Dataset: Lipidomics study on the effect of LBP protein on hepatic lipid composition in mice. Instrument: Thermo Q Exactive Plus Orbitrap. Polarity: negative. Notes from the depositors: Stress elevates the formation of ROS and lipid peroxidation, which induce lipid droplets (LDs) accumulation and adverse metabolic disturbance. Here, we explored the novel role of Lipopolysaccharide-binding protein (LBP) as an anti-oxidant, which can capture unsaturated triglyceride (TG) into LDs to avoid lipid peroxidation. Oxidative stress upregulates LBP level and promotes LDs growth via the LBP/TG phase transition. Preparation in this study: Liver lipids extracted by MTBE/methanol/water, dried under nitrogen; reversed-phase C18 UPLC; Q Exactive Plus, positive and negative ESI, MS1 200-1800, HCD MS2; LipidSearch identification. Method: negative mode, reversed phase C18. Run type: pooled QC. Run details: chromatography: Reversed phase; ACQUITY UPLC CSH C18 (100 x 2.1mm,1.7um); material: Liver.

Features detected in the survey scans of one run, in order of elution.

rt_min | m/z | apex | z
8.39 | 1676.098 | 2.3e5 | -
8.39 | 878.518 | 2.2e5 | -
8.39 | 1030.517 | 1.7e5 | -
8.39 | 910.514 | 1.7e5 | -
8.39 | 206.896 | 1.7e5 | -
8.39 | 790.536 | 1.6e5 | -
8.39 | 215.065 | 8.0e4 | -
8.41 | 1024.501 | 2.0e5 | -
8.41 | 978.503 | 8.7e4 | -
8.41 | 1092.487 | 8.1e4 | -
8.41 | 720.442 | 7.8e4 | -
8.44 | 961.599 | 9.1e5 | 1
8.44 | 763.556 | 7.7e5 | 1
8.44 | 235.924 | 5.7e5 | -
8.44 | 880.526 | 4.6e5 | -
8.44 | 816.476 | 4.1e5 | 1
8.44 | 1008.512 | 1.1e5 | -
8.46 | 939.517 | 8.0e5 | 1
8.46 | 1227.741 | 6.3e5 | 1
8.46 | 1237.769 | 5.1e5 | 1
8.46 | 953.533 | 4.9e5 | 1
8.46 | 909.545 | 4.0e5 | 1
8.46 | 1320.678 | 2.5e5 | -
8.46 | 217.882 | 1.8e5 | -
8.46 | 1494.040 | 1.3e5 | -
8.46 | 272.229 | 8.0e4 | -
8.46 | 217.889 | 7.7e4 | -
8.48 | 778.564 | 9.3e5 | 1
8.48 | 944.558 | 5.8e5 | 1
8.48 | 224.802 | 4.9e5 | -
8.48 | 798.528 | 4.4e5 | 1
8.48 | 848.462 | 3.4e5 | 1
8.48 | 226.799 | 3.3e5 | -
8.48 | 1012.545 | 2.1e5 | -
8.48 | 229.143 | 1.8e5 | -
8.48 | 201.075 | 1.4e5 | -
8.48 | 505.330 | 9.0e4 | -
8.50 | 316.737 | 6.9e5 | -
8.50 | 318.735 | 4.1e5 | -
8.50 | 843.534 | 3.4e5 | 1
